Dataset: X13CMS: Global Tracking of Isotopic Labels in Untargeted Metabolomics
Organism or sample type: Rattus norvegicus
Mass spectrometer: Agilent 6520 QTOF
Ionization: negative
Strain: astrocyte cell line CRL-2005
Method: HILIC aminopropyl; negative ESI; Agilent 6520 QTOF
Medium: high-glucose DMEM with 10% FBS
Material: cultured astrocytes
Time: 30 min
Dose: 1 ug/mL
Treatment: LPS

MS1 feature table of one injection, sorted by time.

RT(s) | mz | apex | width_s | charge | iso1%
1203 | 666.844 | 4.5e3 | 5 | - | -
1203 | 751.787 | 4.2e3 | 45 | - | -
1203 | 98.967 | 3.5e3 | 123 | - | -
1203 | 954.650 | 3.4e3 | 43 | - | -
1203 | 808.756 | 2.8e3 | 14 | - | -
1203 | 225.006 | 2.5e3 | 42 | - | -
1204 | 778.778 | 8.6e3 | 42 | - | -
1204 | 1014.600 | 5.7e3 | 52 | - | -
1204 | 718.817 | 4.6e3 | 37 | - | -
1204 | 894.716 | 4.3e3 | 35 | 1 | 52
1204 | 692.832 | 3.5e3 | 28 | - | -
1204 | 458.890 | 3.4e3 | 69 | - | -
1204 | 1010.766 | 3.0e3 | 20 | - | -
1204 | 897.687 | 2.8e3 | 54 | - | -
1204 | 893.785 | 2.7e3 | 21 | - | -
1204 | 1062.746 | 2.5e3 | 9 | - | -
1204 | 838.730 | 1.0e4 | 48 | 1 | 35
1204 | 749.806 | 3.0e3 | 8 | - | -
1204 | 755.707 | 2.9e3 | 29 | - | -
1204 | 952.743 | 2.4e3 | 11 | - | -
1206 | 1012.608 | 4.7e3 | 56 | - | -
1206 | 835.809 | 2.9e3 | 8 | - | -
1206 | 1072.556 | 2.8e3 | 60 | - | -
1206 | 667.763 | 2.6e3 | 44 | - | -
1206 | 695.751 | 2.5e3 | 8 | - | -
1206 | 930.569 | 2.5e3 | 40 | - | -
1207 | 438.847 | 1.2e4 | 65 | - | -
1207 | 492.810 | 9.6e3 | 63 | - | -
1207 | 498.801 | 6.2e3 | 69 | - | -
1207 | 898.681 | 5.5e3 | 53 | - | -
1207 | 1016.585 | 4.5e3 | 49 | - | -
1207 | 754.702 | 3.2e3 | 25 | - | -
1207 | 871.625 | 2.7e3 | 22 | - | -
1208 | 836.742 | 6.7e3 | 54 | - | -
1208 | 896.691 | 6.2e3 | 53 | - | -
1208 | 900.670 | 4.0e3 | 22 | - | -
1208 | 1010.617 | 3.1e3 | 50 | - | -
1208 | 784.755 | 2.7e3 | 15 | - | -
1208 | 931.545 | 2.4e3 | 18 | - | -
1209 | 178.049 | 1.1e4 | 94 | - | -
1209 | 757.618 | 3.3e3 | 43 | - | -
1209 | 841.673 | 2.8e3 | 12 | - | -
1209 | 877.506 | 2.5e3 | 12 | - | -
1210 | 434.852 | 1.2e4 | 67 | - | -
1210 | 840.723 | 7.1e3 | 51 | - | -
1210 | 725.727 | 3.1e3 | 27 | - | -
1210 | 784.673 | 3.1e3 | 7 | - | -
1210 | 783.683 | 2.9e3 | 23 | - | -
1210 | 814.656 | 2.7e3 | 44 | - | -
1210 | 901.592 | 2.6e3 | 29 | - | -
1210 | 1019.494 | 2.4e3 | 18 | - | -
1211 | 128.036 | 9.8e3 | 65 | - | -
1211 | 550.768 | 6.4e3 | 62 | - | -
1211 | 729.635 | 4.5e3 | 40 | - | -
1211 | 784.599 | 4.1e3 | 7 | - | -
1211 | 934.488 | 3.2e3 | 32 | - | -
1211 | 812.671 | 3.0e3 | 14 | - | -
1211 | 755.696 | 2.9e3 | 11 | - | -
1211 | 843.632 | 2.9e3 | 37 | - | -
1211 | 696.741 | 2.9e3 | 60 | - | -
1211 | 723.790 | 2.6e3 | 7 | - | -
1211 | 751.784 | 2.6e3 | 10 | - | -
1211 | 872.609 | 2.6e3 | 36 | - | -
1211 | 785.643 | 2.4e3 | 11 | - | -
1212 | 670.679 | 1.1e4 | 64 | 1 | 23
1212 | 880.519 | 3.7e3 | 11 | - | -
1213 | 612.721 | 1.2e4 | 64 | 1 | 13
1213 | 610.723 | 1.0e4 | 64 | - | -
1213 | 668.685 | 8.4e3 | 66 | 1 | 30
1213 | 905.507 | 4.4e3 | 18 | - | -
1213 | 700.653 | 4.0e3 | 34 | - | -
1213 | 440.844 | 4.0e3 | 66 | - | -
1213 | 845.563 | 3.7e3 | 8 | - | -
1213 | 759.615 | 3.7e3 | 34 | 1 | 70
1213 | 933.493 | 3.3e3 | 30 | - | -
1213 | 841.642 | 2.7e3 | 12 | - | -
1213 | 813.669 | 2.6e3 | 16 | - | -
1214 | 556.759 | 7.4e3 | 64 | - | -
1214 | 845.550 | 3.9e3 | 27 | - | -
1214 | 666.685 | 3.5e3 | 46 | - | -
1214 | 935.483 | 3.2e3 | 16 | - | -
1214 | 727.640 | 3.0e3 | 27 | - | -
1214 | 960.511 | 2.8e3 | 10 | - | -
1214 | 671.665 | 2.7e3 | 5 | - | -
1215 | 906.503 | 1.1e4 | 44 | - | -
1215 | 846.549 | 6.7e3 | 36 | - | -
1215 | 608.727 | 4.2e3 | 65 | - | -
1215 | 698.662 | 3.2e3 | 33 | - | -
1215 | 932.507 | 3.0e3 | 24 | - | -
1215 | 961.495 | 2.7e3 | 8 | - | -
1215 | 965.452 | 2.5e3 | 13 | - | -
1216 | 902.515 | 1.1e4 | 46 | - | -
1216 | 732.624 | 5.3e3 | 19 | - | -
1216 | 900.525 | 5.2e3 | 43 | - | -
1216 | 847.515 | 3.1e3 | 17 | - | -
1216 | 935.475 | 2.8e3 | 13 | - | -
1216 | 702.644 | 2.6e3 | 12 | - | -
1216 | 1024.409 | 2.6e3 | 6 | - | -
1217 | 962.470 | 5.2e3 | 36 | - | -
1217 | 758.617 | 4.4e3 | 31 | - | -
1217 | 699.659 | 4.2e3 | 29 | - | -
1217 | 789.556 | 4.2e3 | 5 | - | -
1217 | 757.625 | 3.8e3 | 24 | - | -
1217 | 874.537 | 3.3e3 | 22 | - | -
1217 | 616.714 | 3.1e3 | 68 | - | -
1217 | 1076.407 | 2.9e3 | 8 | - | -
1217 | 558.755 | 2.7e3 | 79 | - | -
1217 | 734.622 | 2.6e3 | 23 | - | -
1218 | 730.632 | 1.1e4 | 41 | - | -
1218 | 674.665 | 4.8e3 | 32 | - | -
1218 | 848.520 | 4.7e3 | 11 | - | -
1218 | 1022.418 | 4.2e3 | 41 | - | -
1218 | 880.503 | 4.2e3 | 5 | - | -
1218 | 876.512 | 3.8e3 | 8 | - | -
1218 | 756.640 | 2.5e3 | 8 | - | -
1219 | 786.597 | 8.7e3 | 37 | 1 | 53
1219 | 726.644 | 6.8e3 | 48 | - | -
1219 | 1138.340 | 4.8e3 | 39 | 1 | 44
1219 | 1080.379 | 4.3e3 | 44 | - | -
1219 | 884.520 | 3.7e3 | 42 | - | -
1219 | 134.897 | 3.6e3 | 31 | - | -
1219 | 875.530 | 3.5e3 | 24 | - | -
1219 | 731.624 | 2.9e3 | 20 | - | -
1219 | 179.052 | 2.4e3 | 80 | - | -
1219 | 671.677 | 2.4e3 | 8 | - | -
1220 | 728.638 | 1.1e4 | 43 | - | -
1220 | 908.485 | 6.5e3 | 53 | - | -
1220 | 844.561 | 5.2e3 | 34 | - | -
1220 | 644.612 | 4.6e3 | 46 | - | -
1220 | 784.597 | 4.0e3 | 13 | - | -
1220 | 964.454 | 3.9e3 | 43 | - | -
1220 | 1078.386 | 3.7e3 | 38 | 1 | 52
1220 | 963.466 | 3.3e3 | 27 | - | -
1220 | 850.481 | 4.3e3 | 12 | - | -
1220 | 849.468 | 4.3e3 | 33 | - | -
1220 | 705.563 | 3.5e3 | 26 | - | -
1220 | 877.478 | 3.4e3 | 19 | - | -
1220 | 374.847 | 3.2e3 | 65 | - | -
1220 | 792.579 | 3.2e3 | 22 | - | -
1220 | 671.595 | 2.5e3 | 25 | - | -
1220 | 993.444 | 2.4e3 | 17 | - | -
1221 | 880.482 | 4.7e3 | 17 | - | -
1221 | 210.064 | 3.7e3 | 42 | - | -
1221 | 966.437 | 3.4e3 | 16 | - | -
1221 | 701.622 | 3.3e3 | 7 | - | -
1221 | 647.601 | 3.0e3 | 47 | - | -
1221 | 1084.358 | 2.6e3 | 18 | - | -
1222 | 703.572 | 5.2e3 | 42 | - | -
1222 | 821.479 | 4.2e3 | 42 | - | -
1222 | 1020.430 | 3.9e3 | 30 | - | -
1222 | 643.624 | 3.6e3 | 51 | - | -
1222 | 818.488 | 3.2e3 | 32 | - | -
1222 | 1430.132 | 2.4e3 | 43 | - | -
1223 | 174.087 | 8.3e3 | 49 | - | -
1223 | 704.563 | 4.9e3 | 49 | - | -
1223 | 879.449 | 4.3e3 | 54 | - | -
1223 | 789.494 | 4.1e3 | 10 | - | -
1223 | 1082.366 | 3.7e3 | 44 | - | -
1223 | 793.480 | 3.4e3 | 13 | - | -
1223 | 907.438 | 3.2e3 | 30 | - | -
1223 | 966.405 | 2.8e3 | 8 | - | -
1224 | 790.579 | 5.0e3 | 31 | - | -
1224 | 703.580 | 4.7e3 | 17 | - | -
1224 | 702.572 | 4.2e3 | 45 | - | -
1224 | 822.472 | 3.6e3 | 22 | - | -
1224 | 909.419 | 3.3e3 | 40 | - | -
1224 | 910.451 | 3.1e3 | 5 | - | -
1224 | 1024.399 | 3.0e3 | 10 | - | -
1224 | 1076.393 | 2.9e3 | 20 | - | -
1225 | 673.592 | 4.8e3 | 46 | - | -
1225 | 882.519 | 4.4e3 | 44 | - | -
1225 | 400.923 | 2.5e3 | 8 | - | -
1226 | 674.584 | 5.3e3 | 30 | - | -
1226 | 819.487 | 4.0e3 | 44 | - | -
1226 | 878.480 | 3.7e3 | 17 | - | -
1226 | 1018.433 | 2.7e3 | 13 | - | -
1226 | 706.558 | 2.7e3 | 17 | - | -
1226 | 1134.347 | 2.6e3 | 37 | - | -
1227 | 675.587 | 4.8e3 | 34 | - | -
1227 | 733.545 | 4.4e3 | 39 | - | -
1227 | 850.465 | 4.1e3 | 15 | - | -
1227 | 676.582 | 3.9e3 | 36 | - | -
1228 | 820.483 | 5.0e3 | 49 | - | -
1228 | 102.056 | 2.9e3 | 55 | - | -
1228 | 647.610 | 2.9e3 | 15 | - | -
1228 | 372.849 | 2.7e3 | 54 | - | -
1228 | 967.378 | 2.7e3 | 16 | - | -
1228 | 1112.283 | 2.6e3 | 33 | - | -
1229 | 734.541 | 4.2e3 | 6 | - | -
1229 | 735.507 | 2.7e3 | 13 | - | -
1230 | 646.602 | 4.2e3 | 21 | - | -
1230 | 968.345 | 2.7e3 | 8 | - | -
1230 | 677.583 | 2.4e3 | 7 | - | -
1231 | 851.459 | 3.4e3 | 32 | - | -
1231 | 1142.316 | 3.0e3 | 45 | - | -
1231 | 1113.282 | 2.5e3 | 53 | - | -
1232 | 645.612 | 5.4e3 | 46 | - | -
1232 | 883.379 | 2.5e3 | 6 | - | -
1232 | 156.965 | 2.5e3 | 80 | - | -
1233 | 646.587 | 4.0e3 | 11 | - | -
